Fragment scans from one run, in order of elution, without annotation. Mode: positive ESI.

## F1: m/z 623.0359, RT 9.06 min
125.993 16
204.971 6
226.973 8
243.944 6
252.923 6
269.933 14
274.938 6
287.952 8
289.947 7
290.933 7
329.964 7
331.951 26
351.965 22
353.944 9
391.969 10
393.933 8
393.972 42
395.971 9
413.974 17
414.969 8
415.968 23
455.988 29
457.994 9
475.877 7
475.948 10
476.004 24
477.907 9
477.986 51
540.007 94
540.982 10
541.021 10
557.906 7
557.942 9
558.012 38
621.457 11
623.040 100

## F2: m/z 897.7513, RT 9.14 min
135.116 2
169.128 1
291.205 2
319.227 18
320.226 5
321.243 16
322.244 2
341.308 2
549.378 1
577.526 2
579.537 2
580.544 2
593.496 2
599.391 2
601.485 1
603.517 2
613.321 2
613.402 1
613.486 8
614.496 6
615.495 8
616.513 3
617.506 3
619.545 3
641.426 1
641.505 11
642.518 5
643.535 5
644.500 2
644.533 2
660.668 1
696.973 1
893.709 1
895.679 3
895.734 3
897.760 100

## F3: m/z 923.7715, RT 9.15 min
97.102 1
125.097 1
135.123 1
155.119 1
187.134 1
206.130 1
319.151 2
319.226 19
320.230 5
321.240 6
347.218 2
465.191 1
602.163 1
605.552 2
606.546 2
618.525 1
620.531 1
627.493 2
627.541 2
639.500 12
640.499 6
641.333 1
641.451 4
641.512 13
642.512 5
643.499 2
643.536 4
644.531 2
669.499 1
776.586 1
920.746 2
921.724 2
921.799 2
921.941 2
922.002 3
923.770 100

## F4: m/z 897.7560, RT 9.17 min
123.120 2
167.105 2
219.178 3
233.228 3
267.228 2
279.236 3
303.229 2
319.177 3
319.221 23
320.223 7
321.242 9
340.243 2
341.247 2
416.099 2
579.517 3
600.484 2
601.534 2
602.507 3
605.543 4
613.471 10
614.482 2
615.385 2
615.496 12
616.491 3
617.517 2
618.477 2
619.527 2
641.507 7
642.516 5
643.489 2
643.534 2
645.466 2
895.618 2
895.676 2
895.752 4
897.751 100

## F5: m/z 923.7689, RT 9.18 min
153.122 1
171.100 1
265.253 1
279.221 2
319.171 3
319.224 27
320.190 2
320.237 5
321.236 5
322.227 1
360.287 2
365.308 2
599.389 1
602.515 2
605.543 2
606.546 2
620.474 2
628.546 2
639.447 5
639.499 5
640.476 3
641.309 2
641.367 1
641.506 15
642.509 6
643.523 5
667.515 2
840.073 1
920.722 2
921.391 1
921.977 3
922.020 3
923.765 100

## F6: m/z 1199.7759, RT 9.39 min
619.301 4
1197.701 4
1197.780 8
1199.772 100

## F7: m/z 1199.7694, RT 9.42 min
1197.745 7
1199.777 100

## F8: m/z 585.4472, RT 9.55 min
117.966 4
132.963 4
215.178 4
216.926 4
226.951 9
252.881 4
252.967 4
282.262 7
355.174 4
529.392 17
530.391 5
541.425 4
583.479 7
585.452 100

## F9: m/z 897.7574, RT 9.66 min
109.102 28
134.999 48
216.932 36
226.864 32
226.954 85
265.245 27
284.999 28
286.008 29
293.219 35
319.222 90
320.225 40
321.190 29
321.232 74
322.245 58
327.230 29
349.235 28
488.821 26
533.443 25
613.476 73
614.475 53
615.489 100
616.413 26
616.498 67
628.447 26
641.496 44
642.408 39
642.476 35
642.526 75
643.471 71
643.544 50
895.715 46
895.821 27

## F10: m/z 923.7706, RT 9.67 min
216.919 7
226.950 14
299.050 10
308.995 5
319.221 36
320.238 15
321.237 11
334.928 5
355.069 6
391.295 5
392.880 5
429.080 8
504.121 5
605.515 8
639.471 9
639.576 5
640.508 11
641.422 7
641.506 16
642.482 6
643.528 9
921.945 6
922.023 7
923.769 100

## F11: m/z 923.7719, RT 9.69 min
111.123 5
135.005 5
153.144 4
176.066 7
226.957 14
301.173 5
319.175 5
319.224 29
320.221 8
321.241 5
355.074 9
371.097 5
448.920 5
587.422 4
605.549 6
627.512 6
639.483 13
641.510 19
642.461 8
642.517 8
643.527 12
644.533 5
677.479 5
799.672 5
923.771 100

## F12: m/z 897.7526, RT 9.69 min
99.054 5
135.123 4
145.064 4
218.909 6
226.921 5
261.206 4
285.924 4
319.221 23
320.232 7
321.236 18
342.920 5
365.126 6
575.423 6
613.478 12
615.496 17
617.503 7
619.510 5
625.378 5
641.441 6
641.515 12
642.484 6
642.519 5
643.431 5
643.516 12
644.516 4
645.437 5
697.460 5
893.576 4
895.703 7
897.755 100

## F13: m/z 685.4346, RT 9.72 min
683.531 1
685.434 100

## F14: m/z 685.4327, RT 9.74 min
685.433 100

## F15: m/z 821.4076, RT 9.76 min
685.432 100
686.244 2
686.292 3
686.439 34
687.450 11
688.447 2
726.459 5

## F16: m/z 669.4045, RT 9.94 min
107.087 3
109.103 3
137.136 3
139.146 3
147.117 5
150.136 3
158.967 3
184.884 3
189.172 3
206.191 3
217.203 4
226.955 7
233.076 100
234.078 4
255.065 3
294.943 4
311.277 5
369.329 5
370.340 3
431.305 2
485.376 3
495.387 2
601.292 4
601.415 41
602.350 4
602.423 18
603.438 3
605.014 3
665.605 3
667.532 13
667.560 15

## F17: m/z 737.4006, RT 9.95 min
109.108 5
125.082 5
135.096 6
135.116 6
202.167 5
203.178 6
226.949 21
233.016 7
233.076 100
234.080 13
259.245 7
272.159 5
274.113 5
298.987 6
338.956 5
369.321 7
369.359 7
601.311 7
601.424 56
602.429 24
603.346 5
603.434 9
669.394 6
734.580 8
735.540 6

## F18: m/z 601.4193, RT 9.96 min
103.045 2
109.105 5
111.117 3
119.088 4
121.108 4
135.006 3
137.130 3
145.104 3
147.121 8
148.119 2
149.136 4
158.967 7
161.109 5
161.134 10
162.041 3
177.162 4
189.163 5
201.170 3
215.185 5
226.953 11
229.192 3
232.982 3
233.078 100
234.081 9
235.096 3
364.919 2
369.336 3
370.360 4
544.577 3
598.631 4
599.527 4

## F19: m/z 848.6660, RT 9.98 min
226.002 5
226.946 10
484.301 4
516.432 4
781.555 7
846.617 5
848.660 100

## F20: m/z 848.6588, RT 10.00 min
158.966 5
186.092 4
223.080 4
233.044 4
261.252 4
329.249 4
346.306 4
696.498 5
767.346 4
848.667 100

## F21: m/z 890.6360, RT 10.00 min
182.930 5
226.951 4
385.129 5
685.446 8
822.224 6
822.324 5
822.644 100
823.638 31
824.649 23
825.617 8
825.669 7
887.561 5
887.648 5
887.773 7

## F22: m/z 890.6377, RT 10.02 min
216.928 6
226.949 4
284.996 3
383.224 3
385.152 4
449.352 3
685.472 5
822.326 3
822.426 5
822.641 100
823.529 5
823.653 41
824.502 7
824.636 16
825.644 3
844.638 5
845.651 3
887.779 4

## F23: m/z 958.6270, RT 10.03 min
164.926 8
226.944 9
299.166 9
302.006 4
352.889 4
783.666 4
822.252 5
822.651 100
822.863 5
823.421 6
823.592 17
823.652 63
824.607 9
824.650 10
899.758 5

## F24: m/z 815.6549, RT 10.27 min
158.967 8
218.921 5
226.901 8
226.950 14
270.973 7
336.928 8
361.226 6
676.915 5
813.638 6
815.653 100

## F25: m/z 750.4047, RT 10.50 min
132.989 5
138.126 5
216.927 6
226.935 6
270.964 7
327.224 5
344.987 5
617.514 7
709.180 7
709.231 8
709.275 12
709.378 100
710.224 7
710.392 44
711.375 52
712.383 26
713.155 4
747.481 6
748.586 6
750.403 6

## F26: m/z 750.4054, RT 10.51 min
158.963 6
216.920 8
226.929 5
270.977 5
275.083 5
311.958 4
386.911 4
393.904 5
693.277 4
694.381 5
709.123 5
709.175 6
709.375 100
710.391 52
711.262 5
711.375 39
712.255 6
712.318 9
712.394 20
713.395 5
748.586 5
750.396 10

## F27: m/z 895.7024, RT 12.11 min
95.089 5
158.965 5
216.929 9
226.946 10
319.232 10
320.865 6
321.199 5
420.885 6
488.863 6
523.470 12
549.495 12
550.474 6
551.509 7
571.417 8
571.481 12
573.295 5
577.518 8
578.481 5
599.510 5
615.451 6
641.432 6
641.515 7
827.544 9
827.704 100
828.508 6
828.591 14
828.705 61
829.693 16
829.735 12
830.665 9
846.972 5
893.803 8

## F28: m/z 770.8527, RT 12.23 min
158.967 15
226.952 100
227.956 6
294.937 7
362.924 22
430.914 9
498.901 2

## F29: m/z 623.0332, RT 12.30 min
125.993 6
158.970 6
248.979 7
287.936 7
289.937 9
290.920 6
291.938 8
292.922 7
311.015 6
331.958 13
332.946 6
333.953 6
336.949 7
351.957 15
352.957 7
353.925 6
353.959 7
373.960 6
393.962 23
395.934 7
413.977 17
414.963 8
415.961 20
455.923 10
455.987 19
457.975 8
475.954 12
475.996 15
477.987 43
539.853 6
539.921 9
540.005 100
541.004 11
558.016 35
559.029 8
623.033 84

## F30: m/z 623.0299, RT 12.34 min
125.996 7
245.939 6
248.980 8
269.931 5
287.949 9
289.939 9
290.936 7
291.939 8
311.947 5
329.946 5
331.953 23
333.943 5
349.951 6
351.962 10
352.939 8
353.950 7
354.923 5
371.973 8
373.952 6
391.977 8
393.971 17
395.967 7
413.972 17
415.973 22
455.984 20
456.988 5
457.983 10
475.973 18
475.999 18
477.986 48
478.972 6
540.005 100
541.015 17
558.009 37
559.017 8
623.032 96

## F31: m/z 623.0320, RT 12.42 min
168.008 4
204.978 3
245.935 6
248.984 5
269.938 5
287.955 6
289.924 4
289.952 5
290.931 4
291.943 6
311.945 6
329.956 6
331.955 14
333.944 4
351.956 8
353.954 4
354.951 3
373.957 5
393.901 4
393.967 22
394.968 4
395.965 6
413.972 12
415.972 15
455.990 22
457.987 6
475.991 30
477.990 46
478.971 7
495.989 4
540.006 100
541.011 11
557.935 6
558.017 28
559.007 3
623.033 98

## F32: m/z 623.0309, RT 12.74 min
125.995 6
204.977 4
245.938 4
247.932 4
269.936 6
287.949 6
289.943 12
290.929 6
291.939 4
309.955 6
311.949 4
329.961 3
331.954 15
333.950 6
349.964 4
351.960 11
353.954 5
373.960 5
393.970 29
395.964 7
411.979 4
413.979 22
414.963 3
415.971 14
455.986 25
457.983 9
475.992 27
477.988 48
478.984 5
540.006 100
541.008 12
558.017 36
559.022 4
623.032 96

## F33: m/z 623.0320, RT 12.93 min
125.995 4
168.008 3
204.974 4
247.931 5
248.981 4
269.932 4
274.934 4
287.942 3
289.940 7
290.928 4
291.936 4
309.953 4
311.947 3
329.959 4
331.953 13
333.951 4
351.961 11
353.949 5
373.961 6
391.977 4
393.970 22
395.967 4
411.978 4
413.978 16
414.974 3
415.973 14
455.986 19
457.983 8
475.990 25
477.988 37
478.989 4
540.006 100
541.008 12
558.014 31
559.024 4
623.031 80

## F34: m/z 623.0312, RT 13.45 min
204.979 4
247.937 3
269.937 4
274.930 3
287.949 5
289.942 8
290.927 6
291.939 5
309.954 3
311.946 5
329.956 5
331.953 14
333.951 3
349.962 5
351.960 8
352.948 4
353.951 6
373.965 5
393.969 25
395.963 6
413.978 18
415.972 16
455.988 23
457.984 8
475.995 24
477.991 43
540.005 100
541.012 12
558.019 37
559.022 3
623.033 88

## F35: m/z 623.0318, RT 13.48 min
125.996 4
168.004 4
204.977 5
245.939 4
247.938 4
248.981 4
269.939 5
274.938 3
287.948 6
289.940 7
290.929 5
291.941 5
309.949 4
311.951 3
329.961 6
331.956 12
333.948 5
351.961 10
353.958 5
371.970 3
373.963 7
393.971 27
395.967 6
411.980 3
413.979 12
415.973 15
455.990 21
457.984 8
475.990 22
477.990 41
478.999 5
540.006 100
541.005 13
558.017 38
559.018 4
623.030 85

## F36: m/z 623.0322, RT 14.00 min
125.995 4
204.975 4
269.938 6
274.932 4
287.953 4
289.944 8
290.928 5
291.939 4
292.924 4
311.951 3
329.954 4
331.954 12
333.944 5
351.960 10
352.951 4
353.957 4
373.966 6
391.982 3
393.973 25
395.965 4
413.975 12
414.955 4
415.975 16
416.962 4
455.988 25
457.989 7
475.992 24
477.990 43
478.987 6
494.004 3
540.007 100
541.010 12
558.017 38
559.028 4
623.032 89

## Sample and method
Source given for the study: animalia
Mass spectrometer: maXis
Preparation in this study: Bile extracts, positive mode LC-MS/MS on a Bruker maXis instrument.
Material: bile
Method: positive mode LC-MS/MS, maXis
Study: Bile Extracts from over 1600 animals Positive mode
